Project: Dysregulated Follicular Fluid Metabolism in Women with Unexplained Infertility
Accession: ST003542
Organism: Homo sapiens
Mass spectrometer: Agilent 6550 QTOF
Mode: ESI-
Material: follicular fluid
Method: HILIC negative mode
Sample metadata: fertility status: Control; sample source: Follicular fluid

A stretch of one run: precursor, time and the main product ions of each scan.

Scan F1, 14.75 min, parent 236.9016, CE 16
[102.998 75]
[128.063 75]
[138.926 170]
[152.994 150]
[195.057 82]
[195.103 96]
[210.999 81]
[218.860 197]
[218.892 1000]
[236.903 645]

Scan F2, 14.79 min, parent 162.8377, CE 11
[109.033 292]
[119.033 290]
[124.922 32]
[136.016 229]
[136.998 53]
[162.838 1000]

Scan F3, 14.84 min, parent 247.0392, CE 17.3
[110.048 567]
[152.995 1000]
[154.981 421]
[157.039 409]
[161.005 564]
[178.994 530]
[212.938 393]
[218.058 426]
[230.973 551]
[247.043 544]

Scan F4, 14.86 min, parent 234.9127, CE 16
[135.043 65]
[147.007 86]
[166.993 82]
[192.104 84]
[198.893 127]
[216.905 322]
[218.866 252]
[218.892 1000]
[219.888 95]
[234.915 303]

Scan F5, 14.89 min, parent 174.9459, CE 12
[136.919 488]
[138.926 646]
[156.914 158]
[156.934 480]
[158.925 1000]
[174.946 255]

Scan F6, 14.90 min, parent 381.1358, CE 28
[139.041 64]
[183.009 57]
[250.998 64]
[286.158 1000]
[287.126 69]
[287.153 204]
[301.180 807]
[302.188 204]
[325.181 77]
[381.135 920]

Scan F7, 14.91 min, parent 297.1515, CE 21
[119.047 83]
[122.966 69]
[175.015 78]
[183.010 729]
[183.998 65]
[184.020 279]
[185.008 72]
[198.032 69]
[278.874 88]
[297.148 1000]

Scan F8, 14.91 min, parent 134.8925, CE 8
[100.909 53]
[100.927 93]
[134.894 1000]

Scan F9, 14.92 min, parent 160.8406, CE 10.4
[103.003 382]
[118.028 568]
[119.014 586]
[133.023 146]
[135.002 57]
[160.842 1000]

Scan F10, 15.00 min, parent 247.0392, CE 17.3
[128.990 347]
[139.048 1000]
[160.982 463]
[162.021 324]
[175.047 323]
[178.993 718]
[182.958 323]
[183.067 563]
[201.960 700]
[206.970 453]

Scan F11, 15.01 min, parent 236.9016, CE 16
[116.928 210]
[118.021 208]
[119.012 187]
[124.114 152]
[152.996 234]
[176.029 220]
[218.866 272]
[218.890 693]
[219.903 170]
[236.904 1000]

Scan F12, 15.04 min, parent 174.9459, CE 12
[121.007 333]
[136.933 689]
[138.897 448]
[138.924 1000]
[139.926 591]
[146.982 907]
[148.012 181]
[154.939 182]
[154.991 665]
[158.925 552]

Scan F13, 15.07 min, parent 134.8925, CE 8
[100.926 119]
[101.924 90]
[134.894 1000]

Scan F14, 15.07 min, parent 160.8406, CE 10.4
[118.015 496]
[118.035 918]
[119.004 317]
[120.029 220]
[131.075 185]
[142.986 53]
[160.841 1000]

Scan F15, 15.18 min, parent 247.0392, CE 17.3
[101.023 521]
[125.071 1000]
[130.022 412]
[165.986 531]
[173.049 439]
[178.997 535]
[188.994 582]
[197.903 390]
[204.025 465]
[206.038 592]

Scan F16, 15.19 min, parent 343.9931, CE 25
[142.964 248]
[184.941 280]
[185.950 352]
[200.955 300]
[212.024 1000]
[213.023 292]
[226.975 539]
[227.979 599]
[253.037 277]
[256.015 771]

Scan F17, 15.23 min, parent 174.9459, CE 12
[101.008 626]
[119.016 1000]
[121.023 898]
[132.046 740]
[136.935 794]
[138.923 803]
[140.912 619]
[156.930 667]
[158.923 981]
[174.944 613]

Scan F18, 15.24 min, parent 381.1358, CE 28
[106.943 67]
[139.099 59]
[163.016 79]
[260.987 64]
[286.156 1000]
[287.152 135]
[301.177 469]
[302.178 204]
[304.182 65]
[381.132 666]

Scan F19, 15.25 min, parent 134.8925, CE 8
[100.927 104]
[101.905 38]
[101.920 96]
[134.893 1000]

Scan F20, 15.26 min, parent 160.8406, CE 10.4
[100.997 238]
[103.004 487]
[118.024 968]
[132.017 46]
[133.047 99]
[160.839 1000]

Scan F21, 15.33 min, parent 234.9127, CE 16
[108.982 124]
[147.004 293]
[198.865 179]
[198.895 214]
[214.913 149]
[216.882 281]
[216.902 379]
[217.910 163]
[218.890 1000]
[234.915 331]

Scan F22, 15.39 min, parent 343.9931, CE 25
[142.966 284]
[185.949 453]
[200.971 526]
[212.026 1000]
[226.977 542]
[227.980 396]
[253.037 275]
[255.986 339]
[256.015 551]
[300.007 352]

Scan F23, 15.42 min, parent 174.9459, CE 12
[113.027 79]
[119.016 201]
[136.908 74]
[136.937 310]
[137.936 345]
[138.925 1000]
[156.921 146]
[156.943 322]
[158.922 960]
[174.946 359]

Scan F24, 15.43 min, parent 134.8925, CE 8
[100.923 812]
[117.924 241]
[119.986 221]
[128.998 81]
[134.890 1000]

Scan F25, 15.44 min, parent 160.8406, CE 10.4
[105.033 109]
[106.965 97]
[116.966 62]
[118.029 807]
[122.992 94]
[135.027 137]
[160.840 1000]

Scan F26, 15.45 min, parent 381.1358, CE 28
[206.052 94]
[286.155 857]
[287.138 118]
[287.161 277]
[288.109 94]
[301.142 102]
[301.181 1000]
[302.179 160]
[325.174 93]
[381.138 823]

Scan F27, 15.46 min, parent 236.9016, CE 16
[104.998 106]
[105.022 107]
[146.990 112]
[163.862 112]
[195.097 65]
[217.911 86]
[218.890 1000]
[219.892 173]
[220.891 124]
[236.900 444]

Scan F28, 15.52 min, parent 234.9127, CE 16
[147.007 59]
[170.989 79]
[197.903 86]
[198.896 166]
[214.914 182]
[215.911 106]
[216.897 464]
[218.890 1000]
[219.888 75]
[234.912 450]

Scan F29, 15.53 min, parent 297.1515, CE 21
[111.000 65]
[132.991 42]
[183.010 391]
[184.016 188]
[185.019 44]
[237.219 37]
[254.047 53]
[278.830 40]
[278.858 87]
[297.151 1000]

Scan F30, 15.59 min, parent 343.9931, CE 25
[118.029 312]
[156.975 318]
[172.975 282]
[185.945 335]
[200.971 315]
[212.025 1000]
[226.976 253]
[227.985 738]
[256.013 766]
[300.005 373]

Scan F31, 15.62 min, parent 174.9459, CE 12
[103.016 570]
[116.996 427]
[129.014 236]
[130.939 274]
[136.936 484]
[138.925 493]
[154.947 359]
[158.895 531]
[158.915 397]
[174.943 1000]

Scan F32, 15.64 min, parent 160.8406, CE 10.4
[100.994 334]
[113.023 117]
[118.000 278]
[118.026 1000]
[119.001 68]
[119.026 208]
[148.858 55]

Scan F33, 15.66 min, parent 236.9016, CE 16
[118.015 139]
[119.031 139]
[149.020 137]
[194.062 192]
[200.887 114]
[201.950 121]
[216.906 211]
[218.892 1000]
[219.897 187]
[236.902 639]

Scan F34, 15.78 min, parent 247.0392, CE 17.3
[111.003 710]
[125.062 691]
[133.018 572]
[135.032 1000]
[141.020 943]
[157.063 741]
[165.063 686]
[165.991 720]
[176.016 637]
[228.990 661]

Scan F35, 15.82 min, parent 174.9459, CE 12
[102.984 229]
[103.023 215]
[119.018 291]
[133.028 292]
[138.902 278]
[138.928 1000]
[139.926 376]
[146.998 456]
[149.015 262]
[156.943 292]

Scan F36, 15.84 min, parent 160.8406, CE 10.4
[117.849 106]
[118.012 202]
[118.030 813]
[119.019 41]
[119.031 108]
[132.017 146]
[160.838 1000]

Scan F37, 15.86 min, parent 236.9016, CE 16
[152.031 100]
[154.983 115]
[156.938 101]
[216.890 107]
[216.911 180]
[216.991 90]
[218.861 214]
[218.893 1000]
[220.890 209]
[236.901 606]

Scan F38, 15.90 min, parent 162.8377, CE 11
[121.026 144]
[162.837 1000]

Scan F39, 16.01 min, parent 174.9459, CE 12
[105.023 262]
[119.012 245]
[136.932 761]
[138.928 1000]
[140.920 221]
[148.014 137]
[154.943 184]
[156.938 338]
[158.928 264]
[174.946 252]

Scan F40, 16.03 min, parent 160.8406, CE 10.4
[106.045 42]
[118.029 568]
[118.995 207]
[119.022 74]
[135.031 21]
[140.982 131]
[160.842 1000]

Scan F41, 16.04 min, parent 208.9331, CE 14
[137.935 362]
[140.993 361]
[144.000 252]
[154.947 1000]
[155.940 560]
[156.942 249]
[166.982 374]
[178.883 296]
[179.070 349]
[193.021 258]

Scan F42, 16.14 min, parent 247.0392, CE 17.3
[101.007 765]
[118.992 910]
[121.030 794]
[125.064 794]
[129.010 725]
[130.995 817]
[151.987 730]
[154.008 789]
[176.999 762]
[228.927 1000]

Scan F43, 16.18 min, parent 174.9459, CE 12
[101.002 340]
[108.131 317]
[119.016 478]
[134.058 570]
[136.935 1000]
[138.929 632]
[154.943 582]
[156.937 471]
[158.022 416]
[161.039 342]

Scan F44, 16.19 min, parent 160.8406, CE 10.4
[116.984 161]
[118.011 201]
[118.030 1000]
[119.009 522]
[120.017 162]
[121.014 77]
[134.974 135]
[147.036 220]
[160.839 608]

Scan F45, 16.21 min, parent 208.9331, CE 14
[116.981 301]
[136.934 1000]
[138.931 324]
[138.951 390]
[154.947 302]
[172.945 252]
[174.947 710]
[175.020 304]
[191.013 368]
[192.963 560]

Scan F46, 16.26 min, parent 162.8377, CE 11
[108.015 89]
[108.991 310]
[118.989 258]
[119.012 397]
[121.034 526]
[137.025 217]
[150.029 292]
[162.835 1000]

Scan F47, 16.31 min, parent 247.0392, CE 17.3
[135.044 878]
[148.013 640]
[159.035 972]
[198.900 622]
[198.987 768]
[208.987 714]
[213.081 826]
[216.898 798]
[228.927 561]
[230.929 1000]

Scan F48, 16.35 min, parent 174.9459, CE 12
[128.993 703]
[136.915 352]
[136.936 1000]
[138.933 858]
[154.928 472]
[154.947 318]
[155.937 245]
[156.933 402]
[158.932 479]
[174.944 540]

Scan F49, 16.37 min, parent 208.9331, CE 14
[113.037 332]
[136.934 527]
[140.996 257]
[154.946 1000]
[156.940 355]
[163.884 248]
[191.980 354]
[192.947 255]
[192.963 495]
[193.958 285]

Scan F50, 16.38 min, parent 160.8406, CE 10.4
[105.015 166]
[108.991 132]
[116.983 562]
[118.024 966]
[119.031 221]
[120.934 452]
[135.959 400]
[140.995 430]
[146.017 250]
[160.839 1000]

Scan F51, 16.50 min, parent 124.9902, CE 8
[122.953 211]
[124.992 1000]

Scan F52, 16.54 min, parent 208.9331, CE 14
[116.985 782]
[136.935 233]
[137.919 318]
[154.928 563]
[154.947 1000]
[156.939 673]
[160.011 234]
[174.821 463]
[174.951 467]
[183.056 266]

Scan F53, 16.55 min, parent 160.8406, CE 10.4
[118.024 492]
[133.027 155]
[143.007 302]
[144.965 161]
[146.948 95]
[152.186 56]
[160.840 1000]

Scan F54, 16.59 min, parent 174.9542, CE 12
[119.015 909]
[121.019 400]
[130.963 1000]
[133.007 380]
[136.936 879]
[138.924 663]
[154.947 511]
[155.009 651]
[157.896 397]
[159.892 598]

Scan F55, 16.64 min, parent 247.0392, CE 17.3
[116.996 633]
[118.022 1000]
[130.991 855]
[131.063 573]
[136.007 621]
[146.867 598]
[171.987 654]
[175.016 559]
[199.995 741]
[228.948 672]

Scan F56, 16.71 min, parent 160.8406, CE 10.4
[120.938 101]
[127.873 21]
[160.840 1000]

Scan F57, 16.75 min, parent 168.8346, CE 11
[102.982 140]
[104.984 307]
[110.989 152]
[125.023 168]
[134.851 167]
[134.866 289]
[136.932 157]
[143.025 158]
[150.969 150]
[168.835 1000]

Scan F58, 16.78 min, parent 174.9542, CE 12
[100.990 304]
[119.017 462]
[130.919 136]
[130.963 1000]
[131.953 159]
[136.919 107]
[141.844 95]
[145.034 120]
[146.029 119]
[158.925 92]

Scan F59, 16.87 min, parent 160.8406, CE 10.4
[149.905 100]
[160.839 1000]

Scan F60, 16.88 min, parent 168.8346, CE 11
[100.008 42]
[168.835 1000]
